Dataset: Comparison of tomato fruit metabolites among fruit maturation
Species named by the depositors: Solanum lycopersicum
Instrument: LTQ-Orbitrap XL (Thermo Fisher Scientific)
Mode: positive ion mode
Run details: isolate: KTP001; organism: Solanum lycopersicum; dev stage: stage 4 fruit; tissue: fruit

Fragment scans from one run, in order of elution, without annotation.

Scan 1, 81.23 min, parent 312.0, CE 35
minor (up to 5%) at m/z 205.9, 211.1, 247.0.
intermediate (5 to 25%) at m/z 203.8, 247.9, 294.1, 295.1.
dominant (over 25%) at m/z 246.0, 269.9, 283.9, 311.9.

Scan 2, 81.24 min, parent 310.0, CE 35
minor (up to 5%) at m/z 201.9.
intermediate (5 to 25%) at m/z 203.9, 243.9, 246.0.
dominant (over 25%) at m/z 267.8, 281.9, 309.9.

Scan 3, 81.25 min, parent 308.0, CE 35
minor (up to 5%) at m/z 208.0, 208.9.
intermediate (5 to 25%) at m/z 201.9, 245.0, 290.1.
dominant (over 25%) at m/z 243.9, 265.9, 279.9, 307.9.

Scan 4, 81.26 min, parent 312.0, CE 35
minor (up to 5%) at m/z 205.8, 211.0, 251.9, 294.9.
intermediate (5 to 25%) at m/z 203.9, 247.1, 248.0, 294.0.
dominant (over 25%) at m/z 245.9, 269.8, 283.9, 311.9.

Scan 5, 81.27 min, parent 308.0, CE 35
minor (up to 5%) at m/z 208.0, 209.0, 290.2.
intermediate (5 to 25%) at m/z 201.9, 245.1.
dominant (over 25%) at m/z 243.9, 265.8, 279.9, 307.9.

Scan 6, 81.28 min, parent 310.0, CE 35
minor (up to 5%) at m/z 201.9.
intermediate (5 to 25%) at m/z 203.9, 243.9.
dominant (over 25%) at m/z 245.9, 267.9, 282.0, 309.9.

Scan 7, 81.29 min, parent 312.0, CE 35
minor (up to 5%) at m/z 210.0, 211.0, 247.0, 266.2.
intermediate (5 to 25%) at m/z 203.8, 248.0, 294.0, 295.0.
dominant (over 25%) at m/z 245.9, 269.8, 283.9, 311.9.

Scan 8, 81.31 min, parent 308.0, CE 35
minor (up to 5%) at m/z 208.0, 209.0.
intermediate (5 to 25%) at m/z 201.9, 245.0, 290.1.
dominant (over 25%) at m/z 243.9, 265.9, 279.9, 307.9.

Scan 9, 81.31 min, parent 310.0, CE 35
intermediate (5 to 25%) at m/z 203.9, 243.9.
dominant (over 25%) at m/z 246.0, 267.9, 281.9, 309.9.

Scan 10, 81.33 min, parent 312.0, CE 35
minor (up to 5%) at m/z 113.9.
intermediate (5 to 25%) at m/z 203.9, 206.0, 248.0, 294.0, 295.0.
dominant (over 25%) at m/z 246.0, 269.8, 283.8, 312.0.

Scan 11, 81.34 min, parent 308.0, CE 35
minor (up to 5%) at m/z 290.0.
intermediate (5 to 25%) at m/z 202.0, 245.0.
dominant (over 25%) at m/z 243.9, 265.8, 279.9, 307.9.

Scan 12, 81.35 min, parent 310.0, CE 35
minor (up to 5%) at m/z 202.0, 209.0, 247.0.
intermediate (5 to 25%) at m/z 203.9, 244.0.
dominant (over 25%) at m/z 245.9, 267.8, 281.9, 309.9.

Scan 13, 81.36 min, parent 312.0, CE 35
minor (up to 5%) at m/z 210.0, 211.1, 246.9, 270.9, 276.1, 285.1, 295.0.
intermediate (5 to 25%) at m/z 203.9, 205.9, 248.0, 294.1.
dominant (over 25%) at m/z 245.9, 269.9, 284.0, 312.0.

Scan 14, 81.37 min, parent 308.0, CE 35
intermediate (5 to 25%) at m/z 201.9, 245.0, 290.1.
dominant (over 25%) at m/z 243.9, 265.9, 279.9, 307.8.

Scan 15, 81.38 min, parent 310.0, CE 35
minor (up to 5%) at m/z 201.9.
intermediate (5 to 25%) at m/z 203.9, 244.0.
dominant (over 25%) at m/z 245.9, 267.8, 281.9, 309.9.

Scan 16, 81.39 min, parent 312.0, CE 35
minor (up to 5%) at m/z 210.0, 247.1.
intermediate (5 to 25%) at m/z 204.0, 206.0, 245.9, 248.0, 294.2.
dominant (over 25%) at m/z 269.7, 283.9, 312.0.

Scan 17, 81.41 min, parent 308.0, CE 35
minor (up to 5%) at m/z 245.0.
intermediate (5 to 25%) at m/z 202.0, 209.1, 290.2.
dominant (over 25%) at m/z 243.9, 265.8, 279.9, 307.9.

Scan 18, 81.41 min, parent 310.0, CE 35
minor (up to 5%) at m/z 247.1.
intermediate (5 to 25%) at m/z 204.0, 243.9.
dominant (over 25%) at m/z 245.9, 267.8, 281.9, 309.9.

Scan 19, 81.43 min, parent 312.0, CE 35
minor (up to 5%) at m/z 210.0, 246.9, 270.9, 295.0.
intermediate (5 to 25%) at m/z 203.9, 247.9, 294.0.
dominant (over 25%) at m/z 245.9, 269.7, 283.8, 312.0.

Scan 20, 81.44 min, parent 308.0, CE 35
minor (up to 5%) at m/z 208.0, 209.0.
intermediate (5 to 25%) at m/z 201.9, 245.1, 290.1.
dominant (over 25%) at m/z 243.9, 265.8, 279.9, 308.0.

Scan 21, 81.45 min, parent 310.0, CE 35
minor (up to 5%) at m/z 201.9, 247.0.
intermediate (5 to 25%) at m/z 204.0, 243.9.
dominant (over 25%) at m/z 245.9, 267.8, 281.8, 309.9.

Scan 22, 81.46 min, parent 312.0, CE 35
intermediate (5 to 25%) at m/z 203.9, 246.9, 248.0, 294.2.
dominant (over 25%) at m/z 245.9, 269.9, 283.9, 311.9.

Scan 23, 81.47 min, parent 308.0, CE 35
minor (up to 5%) at m/z 209.0, 245.0.
intermediate (5 to 25%) at m/z 201.9, 290.1.
dominant (over 25%) at m/z 243.9, 265.9, 279.9, 307.9.

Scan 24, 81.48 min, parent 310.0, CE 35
minor (up to 5%) at m/z 201.9, 245.2, 247.0.
intermediate (5 to 25%) at m/z 203.9, 243.9.
dominant (over 25%) at m/z 246.0, 267.8, 281.9, 309.9.

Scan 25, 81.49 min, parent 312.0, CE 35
minor (up to 5%) at m/z 247.1, 295.1.
intermediate (5 to 25%) at m/z 203.8, 246.0, 248.0, 294.1.
dominant (over 25%) at m/z 269.8, 283.9, 311.9.

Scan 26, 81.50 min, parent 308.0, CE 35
minor (up to 5%) at m/z 209.0.
intermediate (5 to 25%) at m/z 201.9, 245.0, 290.1.
dominant (over 25%) at m/z 243.9, 265.8, 279.9, 307.9.

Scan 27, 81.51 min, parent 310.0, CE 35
minor (up to 5%) at m/z 201.9, 246.9.
intermediate (5 to 25%) at m/z 203.8, 243.9.
dominant (over 25%) at m/z 245.9, 267.8, 281.9, 309.9.

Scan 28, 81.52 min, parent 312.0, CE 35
intermediate (5 to 25%) at m/z 203.8, 210.9, 247.1, 248.0, 284.9, 294.0.
dominant (over 25%) at m/z 246.0, 269.9, 283.8, 311.9.

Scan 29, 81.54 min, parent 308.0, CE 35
minor (up to 5%) at m/z 209.0.
intermediate (5 to 25%) at m/z 201.8, 245.0, 290.1.
dominant (over 25%) at m/z 243.9, 265.8, 279.9, 307.9.

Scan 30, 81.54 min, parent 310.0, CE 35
minor (up to 5%) at m/z 201.9, 246.9.
intermediate (5 to 25%) at m/z 203.9, 243.9.
dominant (over 25%) at m/z 246.0, 267.8, 281.9, 309.9.

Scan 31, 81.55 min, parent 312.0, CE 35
minor (up to 5%) at m/z 205.9.
intermediate (5 to 25%) at m/z 203.8, 247.0, 248.0, 294.1, 294.9.
dominant (over 25%) at m/z 245.9, 269.8, 283.9, 311.9.

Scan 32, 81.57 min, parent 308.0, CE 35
minor (up to 5%) at m/z 208.9, 290.2.
intermediate (5 to 25%) at m/z 202.0, 245.0.
dominant (over 25%) at m/z 243.9, 265.9, 279.9, 307.9.

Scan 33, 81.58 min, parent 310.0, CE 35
minor (up to 5%) at m/z 202.0, 292.0.
intermediate (5 to 25%) at m/z 203.7, 243.9.
dominant (over 25%) at m/z 246.0, 267.9, 281.9, 309.9.

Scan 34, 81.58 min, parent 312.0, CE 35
minor (up to 5%) at m/z 205.9, 211.0.
intermediate (5 to 25%) at m/z 203.8, 245.9, 247.1, 248.0, 294.2, 294.9.
dominant (over 25%) at m/z 269.8, 283.9, 311.9.

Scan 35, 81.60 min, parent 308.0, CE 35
minor (up to 5%) at m/z 209.0.
intermediate (5 to 25%) at m/z 201.9, 245.1, 290.0.
dominant (over 25%) at m/z 243.9, 265.8, 279.9, 307.9.

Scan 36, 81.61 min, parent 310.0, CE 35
minor (up to 5%) at m/z 201.8, 246.8, 292.1.
intermediate (5 to 25%) at m/z 203.8, 244.0.
dominant (over 25%) at m/z 245.9, 267.9, 282.0, 309.9.

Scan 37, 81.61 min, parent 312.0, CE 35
minor (up to 5%) at m/z 205.8, 247.1, 270.9, 295.0.
intermediate (5 to 25%) at m/z 203.8, 248.1, 294.2.
dominant (over 25%) at m/z 245.9, 269.8, 283.9, 312.0.

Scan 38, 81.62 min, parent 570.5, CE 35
intermediate (5 to 25%) at m/z 541.1, 542.0.
dominant (over 25%) at m/z 371.1, 553.1.

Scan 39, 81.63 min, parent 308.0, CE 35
minor (up to 5%) at m/z 174.8, 245.0.
intermediate (5 to 25%) at m/z 201.9, 290.0.
dominant (over 25%) at m/z 244.0, 265.8, 279.9, 307.9.

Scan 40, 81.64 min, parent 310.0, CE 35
minor (up to 5%) at m/z 247.0, 292.2.
intermediate (5 to 25%) at m/z 203.9, 243.9, 245.3.
dominant (over 25%) at m/z 245.9, 267.8, 281.9, 309.9.

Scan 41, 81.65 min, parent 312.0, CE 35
minor (up to 5%) at m/z 270.9.
intermediate (5 to 25%) at m/z 203.9, 205.8, 247.0, 247.9, 266.7, 294.1, 295.1.
dominant (over 25%) at m/z 245.9, 269.8, 283.9, 311.9.

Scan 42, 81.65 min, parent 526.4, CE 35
dominant (over 25%) at m/z 327.1, 509.0.

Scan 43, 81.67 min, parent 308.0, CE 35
minor (up to 5%) at m/z 209.0.
intermediate (5 to 25%) at m/z 201.9, 245.0, 290.1.
dominant (over 25%) at m/z 243.9, 265.9, 279.9, 307.9.

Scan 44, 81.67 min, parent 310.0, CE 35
minor (up to 5%) at m/z 202.0, 245.2, 292.1.
intermediate (5 to 25%) at m/z 203.8, 244.0.
dominant (over 25%) at m/z 246.0, 267.9, 281.9, 309.8.

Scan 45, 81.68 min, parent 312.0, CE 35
minor (up to 5%) at m/z 247.0, 270.9.
intermediate (5 to 25%) at m/z 203.9, 248.0, 294.0.
dominant (over 25%) at m/z 245.9, 269.8, 283.9, 311.9.

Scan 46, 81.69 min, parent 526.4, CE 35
dominant (over 25%) at m/z 327.1, 509.0.

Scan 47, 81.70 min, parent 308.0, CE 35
minor (up to 5%) at m/z 174.8, 208.0.
intermediate (5 to 25%) at m/z 202.0, 245.0, 290.0.
dominant (over 25%) at m/z 243.9, 265.9, 279.9, 307.9.

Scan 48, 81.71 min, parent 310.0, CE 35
minor (up to 5%) at m/z 201.9, 245.2, 292.2.
intermediate (5 to 25%) at m/z 203.9, 243.9.
dominant (over 25%) at m/z 246.0, 267.9, 281.9, 309.9.

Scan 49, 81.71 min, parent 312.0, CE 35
minor (up to 5%) at m/z 182.0, 249.1, 267.1, 295.0.
intermediate (5 to 25%) at m/z 203.8, 247.2, 247.9, 294.0.
dominant (over 25%) at m/z 245.9, 269.8, 283.9, 312.0.

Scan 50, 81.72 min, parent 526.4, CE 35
dominant (over 25%) at m/z 327.1, 509.0.

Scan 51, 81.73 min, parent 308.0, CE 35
minor (up to 5%) at m/z 209.0, 245.0.
intermediate (5 to 25%) at m/z 201.9, 290.0.
dominant (over 25%) at m/z 243.9, 265.9, 279.9, 307.9.

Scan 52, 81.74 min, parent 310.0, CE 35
minor (up to 5%) at m/z 201.8, 245.2, 246.9.
intermediate (5 to 25%) at m/z 203.9, 243.9.
dominant (over 25%) at m/z 246.0, 267.9, 281.9, 309.9.

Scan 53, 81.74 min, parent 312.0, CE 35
minor (up to 5%) at m/z 247.0, 294.9.
intermediate (5 to 25%) at m/z 204.0, 248.0, 294.0.
dominant (over 25%) at m/z 245.9, 269.8, 283.9, 311.9.

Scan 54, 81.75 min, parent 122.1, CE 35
dominant (over 25%) at m/z 121.9.

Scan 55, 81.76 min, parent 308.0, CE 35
minor (up to 5%) at m/z 209.0.
intermediate (5 to 25%) at m/z 201.9, 245.0, 290.0.
dominant (over 25%) at m/z 243.9, 265.9, 279.9, 307.9.

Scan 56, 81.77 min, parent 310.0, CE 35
intermediate (5 to 25%) at m/z 203.8, 244.0.
dominant (over 25%) at m/z 245.8, 267.9, 281.9, 309.9.

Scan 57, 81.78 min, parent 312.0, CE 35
minor (up to 5%) at m/z 247.0.
intermediate (5 to 25%) at m/z 203.9, 205.9, 248.0, 294.1.
dominant (over 25%) at m/z 246.0, 269.9, 283.9, 311.9.

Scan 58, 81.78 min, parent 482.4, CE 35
dominant (over 25%) at m/z 283.1, 465.0.

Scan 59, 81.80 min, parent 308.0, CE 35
minor (up to 5%) at m/z 208.1.
intermediate (5 to 25%) at m/z 201.9, 245.0, 290.0.
dominant (over 25%) at m/z 243.9, 265.9, 279.9, 307.9.

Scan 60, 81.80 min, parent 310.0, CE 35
minor (up to 5%) at m/z 201.8, 245.2, 247.0.
intermediate (5 to 25%) at m/z 203.8, 243.9, 246.0.
dominant (over 25%) at m/z 267.8, 281.8, 309.9.

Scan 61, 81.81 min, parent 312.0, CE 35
minor (up to 5%) at m/z 206.0, 210.2, 270.7.
intermediate (5 to 25%) at m/z 203.9, 246.9, 248.0, 294.0.
dominant (over 25%) at m/z 246.0, 269.8, 284.0, 311.9.

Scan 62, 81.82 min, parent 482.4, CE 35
dominant (over 25%) at m/z 283.1, 465.0.

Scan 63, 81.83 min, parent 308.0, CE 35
minor (up to 5%) at m/z 290.1.
intermediate (5 to 25%) at m/z 202.0, 245.0.
dominant (over 25%) at m/z 243.9, 265.9, 279.9, 307.9.
